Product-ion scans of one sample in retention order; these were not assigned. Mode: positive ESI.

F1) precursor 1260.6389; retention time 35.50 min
509.285 (15), 555.380 (14), 806.549 (8), 918.610 (7), 950.848 (100), 987.348 (3), 1077.715 (19), 1119.703 (4), 1162.565 (12), 1175.309 (18)

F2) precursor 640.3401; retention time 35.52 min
254.995 (5), 320.289 (25), 347.183 (6), 376.295 (4), 388.358 (7), 394.263 (4), 395.000 (7), 428.423 (12), 433.122 (32), 434.209 (48), 451.453 (17), 453.352 (11), 465.234 (12), 478.513 (13), 492.289 (7), 543.712 (11), 562.440 (7), 564.582 (10), 568.466 (7), 584.285 (31), 596.224 (22), 622.434 (58), 623.418 (100)

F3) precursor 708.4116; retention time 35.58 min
158.890 (43), 307.260 (99), 368.164 (95), 392.414 (48), 447.320 (87), 546.513 (35), 567.443 (96), 610.848 (66), 627.966 (22), 631.654 (100), 633.205 (38), 651.269 (77), 652.469 (44)

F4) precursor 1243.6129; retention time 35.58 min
509.818 (4), 565.335 (8), 566.264 (3), 621.313 (100), 622.357 (74), 623.304 (100), 623.988 (10), 819.769 (3), 892.806 (8), 903.482 (7), 1158.754 (7), 1225.609 (15)

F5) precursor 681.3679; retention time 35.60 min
146.984 (9), 157.159 (11), 241.014 (6), 247.040 (8), 262.098 (35), 323.242 (15), 341.395 (100), 342.298 (12), 343.184 (6), 357.084 (31), 359.350 (21), 383.276 (17), 397.219 (23), 441.526 (5), 463.832 (20), 503.417 (17), 515.674 (21), 561.526 (21), 572.341 (25), 597.433 (3), 607.434 (20), 621.223 (27), 622.476 (6), 635.708 (11), 637.475 (35), 662.678 (31), 663.809 (40), 665.843 (7)

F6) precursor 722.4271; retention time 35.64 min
184.200 (22), 252.783 (20), 359.322 (23), 365.766 (24), 426.243 (19), 435.512 (100), 461.429 (42), 463.112 (14), 482.120 (45), 542.589 (14), 581.629 (99), 599.370 (11), 624.779 (37), 625.579 (57), 631.264 (15), 665.378 (45), 703.683 (19), 704.392 (39)

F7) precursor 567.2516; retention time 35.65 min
273.256 (4), 279.979 (6), 335.287 (7), 336.242 (7), 337.235 (11), 378.154 (8), 379.128 (12), 455.143 (6), 510.131 (39), 511.188 (100)

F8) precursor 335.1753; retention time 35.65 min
205.037 (4), 213.244 (10), 215.135 (6), 223.024 (31), 231.280 (5), 243.241 (60), 271.174 (48), 277.220 (16), 279.113 (100), 281.115 (8), 305.196 (4)

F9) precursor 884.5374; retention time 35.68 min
370.932 (12), 421.285 (11), 465.052 (21), 509.251 (16), 536.249 (32), 600.399 (37), 602.317 (30), 623.792 (46), 624.914 (17), 636.151 (22), 784.120 (12), 797.616 (16), 840.563 (42), 841.512 (52), 848.612 (15), 851.781 (10), 852.647 (33), 866.734 (100), 867.340 (46), 869.631 (33)

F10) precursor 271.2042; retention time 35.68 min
97.892 (10), 121.129 (8), 157.120 (4), 159.128 (56), 197.205 (7), 215.231 (100), 215.936 (5)

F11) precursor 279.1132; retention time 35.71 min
195.088 (4), 197.056 (25), 205.104 (8), 215.135 (4), 223.040 (100), 224.244 (7), 262.258 (5)

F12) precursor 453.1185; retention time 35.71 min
143.086 (4), 159.081 (7), 175.016 (6), 205.041 (3), 223.052 (100), 224.055 (5), 241.063 (30), 279.115 (12), 297.125 (6), 397.060 (49), 398.064 (4), 453.123 (58)

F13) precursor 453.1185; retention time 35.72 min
222.965 (25), 279.048 (6), 397.011 (100), 398.005 (5), 453.120 (12)

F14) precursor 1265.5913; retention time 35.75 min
643.460 (43), 644.331 (100), 645.349 (61), 646.176 (5)

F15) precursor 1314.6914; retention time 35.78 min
392.430 (42), 606.537 (9), 693.715 (29), 801.587 (24), 824.550 (22), 934.369 (17), 958.590 (24), 1003.609 (30), 1008.398 (43), 1016.530 (22), 1029.256 (31), 1037.766 (18), 1080.123 (8), 1229.301 (62), 1251.198 (25), 1272.040 (30), 1295.814 (30), 1296.884 (82), 1298.353 (100)

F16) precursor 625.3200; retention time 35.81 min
211.049 (1), 214.194 (2), 216.040 (2), 234.073 (4), 269.298 (3), 284.074 (6), 305.344 (3), 341.257 (11), 343.426 (9), 369.337 (3), 379.081 (3), 381.172 (7), 419.146 (3), 419.969 (1), 434.153 (6), 435.205 (19), 437.163 (8), 455.251 (4), 457.483 (3), 511.100 (4), 513.240 (18), 533.613 (1), 568.288 (16), 569.541 (10), 609.095 (5), 625.315 (100)

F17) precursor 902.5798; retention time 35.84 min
303.834 (4), 463.230 (6), 465.347 (17), 466.309 (6), 501.169 (4), 571.285 (13), 618.398 (26), 619.249 (13), 629.836 (5), 697.196 (9), 717.920 (8), 815.452 (100), 816.529 (9), 818.143 (12), 842.800 (10), 859.452 (7), 870.524 (8), 896.436 (9)

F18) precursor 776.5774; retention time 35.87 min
333.225 (8), 364.337 (3), 392.241 (12), 399.334 (6), 466.427 (6), 643.360 (11), 678.597 (13), 716.874 (7), 758.587 (100)

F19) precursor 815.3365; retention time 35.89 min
184.065 (10), 229.208 (12), 396.928 (8), 465.400 (64), 508.294 (8), 547.294 (14), 569.769 (6), 595.563 (39), 635.240 (45), 653.489 (8), 656.511 (24), 670.510 (22), 674.498 (23), 705.186 (18), 717.468 (9), 755.357 (38), 756.510 (15), 772.604 (28), 797.610 (100)

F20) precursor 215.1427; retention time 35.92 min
121.020 (5), 135.100 (5), 154.885 (4), 158.102 (5), 159.021 (100), 171.161 (5), 179.073 (10), 180.167 (5), 183.165 (9), 197.108 (54), 200.154 (6)

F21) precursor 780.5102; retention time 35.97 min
166.175 (3), 184.028 (100), 302.195 (3), 479.481 (5), 512.294 (3), 514.487 (6), 600.643 (26), 602.720 (4), 618.684 (11), 639.549 (56), 682.536 (6), 721.458 (6), 762.718 (8), 771.455 (3), 780.520 (27)

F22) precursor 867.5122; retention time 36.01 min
383.288 (6), 385.333 (33), 409.408 (7), 481.274 (44), 482.354 (49), 483.276 (36), 489.196 (6), 505.215 (50), 506.233 (100), 507.220 (69), 508.023 (5), 509.291 (5), 607.483 (6), 664.530 (5), 682.636 (27), 695.554 (7), 713.707 (4), 726.657 (12), 769.610 (13), 780.547 (7), 782.674 (7), 807.586 (6), 808.664 (8), 809.563 (40), 823.541 (7), 824.693 (8), 849.548 (92), 850.403 (7)

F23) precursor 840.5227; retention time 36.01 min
95.085 (4), 105.069 (4), 120.966 (6), 124.999 (6), 184.073 (100), 185.077 (3), 207.997 (12), 341.304 (10), 699.506 (4)

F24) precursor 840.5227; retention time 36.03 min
184.052 (9), 207.968 (7), 341.212 (5), 504.314 (6), 582.454 (5), 618.484 (3), 620.459 (14), 622.415 (5), 630.643 (4), 633.702 (9), 646.411 (3), 655.679 (11), 673.929 (4), 681.534 (11), 699.522 (42), 717.580 (7), 742.770 (11), 752.411 (3), 753.273 (4), 778.997 (5), 779.685 (13), 781.656 (7), 782.628 (4), 786.730 (9), 797.576 (39), 804.571 (27), 822.529 (100), 823.431 (6)

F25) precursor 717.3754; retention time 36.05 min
217.114 (45), 219.182 (45), 280.099 (16), 344.233 (7), 407.818 (33), 432.118 (6), 437.508 (10), 463.379 (17), 482.129 (39), 493.118 (35), 495.195 (23), 532.619 (28), 619.524 (31), 628.290 (31), 631.942 (9), 640.611 (28), 645.988 (18), 648.792 (12), 656.733 (41), 658.688 (20), 661.537 (100), 672.861 (15), 698.729 (63), 699.523 (76)

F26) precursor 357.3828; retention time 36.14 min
81.070 (33), 115.066 (13), 149.122 (26), 151.077 (22), 205.191 (33), 207.034 (24), 217.081 (19), 222.945 (50), 229.270 (26), 231.236 (19), 261.200 (33), 267.154 (17), 268.163 (18), 269.225 (100), 270.040 (23), 285.325 (25), 297.181 (27), 299.109 (21), 321.098 (46), 329.176 (75), 339.335 (52), 340.292 (10), 341.161 (16)

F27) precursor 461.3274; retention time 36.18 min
206.020 (5), 208.057 (8), 322.314 (34), 360.215 (10), 378.265 (24), 443.374 (75), 444.304 (100), 461.334 (22)

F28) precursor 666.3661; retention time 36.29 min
215.143 (3), 223.052 (4), 271.205 (7), 279.114 (10), 335.176 (10), 433.153 (6), 453.122 (9), 509.185 (42), 565.247 (12), 621.310 (100)

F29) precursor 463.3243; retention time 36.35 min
208.056 (5), 210.067 (6), 322.312 (27), 323.332 (14), 361.341 (3), 362.274 (7), 379.291 (9), 380.281 (19), 444.372 (29), 445.348 (100), 446.326 (84), 463.328 (21)

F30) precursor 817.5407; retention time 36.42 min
142.026 (6), 163.111 (24), 184.073 (11), 219.174 (100), 341.305 (7), 342.307 (8)

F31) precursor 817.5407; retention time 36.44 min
219.115 (8), 479.368 (4), 576.226 (52), 576.835 (4), 621.442 (6), 632.276 (100), 640.568 (5), 676.532 (12), 688.355 (19), 738.786 (3), 756.623 (3), 774.548 (7), 781.619 (5), 799.646 (25)

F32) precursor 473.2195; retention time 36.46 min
233.107 (6), 361.021 (3), 417.172 (88), 428.239 (5), 455.325 (100), 456.300 (9)

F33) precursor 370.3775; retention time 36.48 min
147.096 (4), 175.131 (7), 186.182 (4), 195.175 (6), 224.250 (4), 227.149 (7), 238.189 (3), 246.151 (4), 248.274 (8), 258.264 (7), 267.188 (7), 270.203 (4), 271.166 (10), 274.282 (4), 281.049 (10), 282.129 (14), 285.008 (4), 294.223 (4), 307.216 (13), 310.245 (15), 312.245 (4), 325.326 (35), 327.088 (7), 328.134 (26), 334.409 (10), 335.341 (7), 352.340 (100), 353.311 (59)

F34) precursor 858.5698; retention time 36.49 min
120.966 (14), 184.073 (76), 207.997 (100), 651.531 (15), 673.513 (28), 685.867 (3), 771.487 (9)

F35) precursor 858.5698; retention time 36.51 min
184.041 (5), 207.920 (12), 651.588 (20), 673.571 (100), 760.619 (14), 771.577 (51), 799.292 (4), 822.463 (8), 840.640 (24)

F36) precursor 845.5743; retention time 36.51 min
163.112 (19), 184.073 (22), 196.078 (3), 219.174 (100), 267.763 (3), 272.160 (3), 365.195 (3), 662.485 (10), 704.496 (8), 718.392 (4), 721.501 (12), 815.806 (3)

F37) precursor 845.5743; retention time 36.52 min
219.123 (17), 576.340 (100), 627.393 (5), 632.346 (76), 660.577 (15), 662.565 (7), 700.570 (3), 704.540 (14), 721.583 (17), 722.553 (4), 760.576 (4), 784.625 (5), 785.568 (6), 786.545 (43), 802.505 (23), 809.611 (12), 827.498 (65)

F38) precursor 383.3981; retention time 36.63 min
109.032 (6), 131.012 (5), 141.955 (5), 183.022 (6), 189.003 (5), 191.171 (10), 206.948 (4), 207.988 (8), 217.162 (8), 229.030 (15), 235.168 (7), 239.251 (5), 247.162 (12), 251.132 (14), 271.117 (8), 275.329 (4), 283.308 (5), 301.134 (12), 301.935 (8), 311.280 (19), 325.361 (6), 327.059 (15), 329.284 (11), 339.192 (23), 341.215 (7), 347.121 (5), 353.227 (6), 365.263 (100)

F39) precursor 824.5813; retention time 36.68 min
95.085 (3), 167.981 (5), 184.073 (100), 185.077 (5), 219.174 (8), 220.178 (4), 294.315 (15), 341.303 (6), 386.167 (35), 387.171 (46), 388.175 (19), 389.206 (5), 392.293 (7), 480.248 (5), 485.202 (6), 521.246 (8), 568.243 (5), 604.336 (7), 605.337 (40), 606.342 (48), 639.494 (4), 641.511 (18), 683.514 (9), 724.390 (10), 739.415 (80)

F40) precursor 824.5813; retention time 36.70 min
386.212 (24), 387.207 (21), 388.200 (7), 568.263 (9), 604.490 (14), 605.410 (72), 606.360 (100), 607.079 (7), 639.427 (4), 641.745 (3), 665.557 (6), 683.598 (20), 687.630 (4), 701.812 (5), 737.576 (5), 739.464 (58), 765.502 (28), 780.789 (3), 781.550 (5), 806.612 (76)

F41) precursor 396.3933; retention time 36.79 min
137.938 (12), 149.948 (3), 151.199 (17), 168.204 (4), 208.081 (10), 222.976 (100), 228.095 (6), 228.919 (4), 241.021 (9), 278.263 (14), 291.257 (9), 296.067 (9), 306.867 (7), 309.191 (24), 310.845 (3), 325.272 (7), 338.979 (9), 351.287 (10), 361.197 (5), 378.365 (35), 379.399 (31)

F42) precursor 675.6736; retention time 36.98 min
164.923 (16), 184.087 (17), 185.069 (28), 223.840 (20), 288.187 (22), 290.937 (29), 337.249 (9), 341.348 (14), 349.155 (14), 377.258 (10), 395.441 (13), 419.438 (16), 436.951 (30), 447.388 (9), 465.538 (8), 487.399 (26), 524.047 (57), 527.224 (9), 547.928 (14), 561.465 (11), 577.677 (48), 592.541 (15), 617.173 (19), 619.483 (27), 637.543 (16), 651.214 (17), 657.629 (100), 658.549 (32)

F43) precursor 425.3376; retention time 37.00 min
123.037 (8), 137.097 (7), 225.065 (7), 239.216 (11), 251.068 (8), 261.307 (8), 267.279 (14), 271.188 (13), 299.237 (10), 312.200 (13), 329.298 (8), 340.695 (7), 341.351 (13), 343.186 (8), 351.266 (10), 353.413 (16), 354.326 (8), 355.169 (8), 365.167 (25), 367.056 (14), 368.275 (41), 369.244 (54), 379.229 (18), 380.329 (12), 383.440 (17), 389.153 (12), 407.342 (100), 408.257 (32)

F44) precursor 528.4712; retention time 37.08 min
165.197 (9), 201.105 (7), 247.155 (6), 321.322 (10), 353.290 (15), 365.279 (8), 367.271 (8), 375.248 (7), 381.450 (16), 389.267 (8), 394.469 (6), 398.290 (10), 409.364 (8), 437.394 (17), 438.509 (7), 443.864 (11), 446.293 (9), 447.294 (7), 456.489 (15), 465.299 (32), 468.343 (14), 470.349 (43), 482.465 (15), 483.453 (78), 493.283 (7), 510.344 (78), 511.338 (100), 528.466 (51)

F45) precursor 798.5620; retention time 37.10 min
184.161 (7), 256.268 (3), 532.270 (3), 615.665 (5), 618.598 (4), 657.535 (8), 664.456 (4), 675.788 (8), 739.464 (100), 755.531 (3), 762.511 (6), 780.573 (14)

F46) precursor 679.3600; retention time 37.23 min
167.002 (13), 185.131 (9), 221.153 (44), 283.051 (42), 293.153 (21), 309.363 (16), 341.654 (100), 369.203 (42), 395.131 (17), 422.262 (16), 433.362 (51), 459.381 (18), 501.328 (26), 573.608 (23), 580.480 (22), 581.513 (39), 602.614 (25), 616.617 (66), 620.418 (15), 646.686 (40), 660.721 (41), 661.484 (53)

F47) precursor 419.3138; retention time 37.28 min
71.099 (5), 85.105 (11), 113.135 (6), 127.058 (51), 141.081 (8), 261.080 (14), 275.072 (100), 289.068 (13), 293.115 (15), 307.173 (3)

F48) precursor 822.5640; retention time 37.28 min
125.000 (3), 184.073 (100), 341.305 (5), 386.169 (6), 604.336 (4), 639.492 (7), 663.493 (5), 681.504 (11)

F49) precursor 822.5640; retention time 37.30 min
184.064 (14), 386.275 (5), 392.430 (4), 401.969 (4), 556.384 (3), 603.480 (5), 604.409 (26), 681.569 (25), 699.631 (4), 724.755 (7), 736.441 (4), 763.421 (18), 766.440 (6), 779.451 (17), 786.762 (9), 794.761 (3), 804.588 (100)

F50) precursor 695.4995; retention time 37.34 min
143.117 (9), 145.092 (8), 155.069 (10), 157.052 (8), 159.063 (13), 169.133 (19), 171.080 (13), 173.104 (16), 180.992 (16), 183.113 (26), 185.114 (13), 187.165 (9), 195.065 (9), 197.095 (12), 199.161 (8), 201.109 (15), 211.142 (18), 213.123 (13), 217.095 (7), 223.072 (9), 225.098 (13), 239.195 (17), 241.153 (7), 261.133 (7), 293.223 (7), 367.257 (8), 383.064 (7), 385.193 (100)

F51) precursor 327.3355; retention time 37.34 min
95.085 (5), 98.984 (100), 109.101 (5), 131.078 (4), 137.023 (5), 152.062 (8), 153.069 (37), 154.072 (5), 159.848 (4), 171.080 (9), 174.991 (6), 215.024 (8), 224.978 (4), 228.092 (8), 229.101 (13), 230.103 (3), 233.036 (55), 234.038 (7), 247.924 (3), 251.047 (22), 309.215 (3), 310.719 (4), 314.742 (3)

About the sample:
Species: Mus musculus
Instrument: LTQ Orbitrap Velos
Sample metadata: treatment: mock (PBS); material: brain cortex; strain: C57BL/6J; extract: MPLEx chloroform/methanol, lipid phase; method: LC-MS/MS lipidomics, positive mode, C18 150 mm; time: 2 days
Study: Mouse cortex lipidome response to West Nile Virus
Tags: omics, lipidomics, WNV
MassIVE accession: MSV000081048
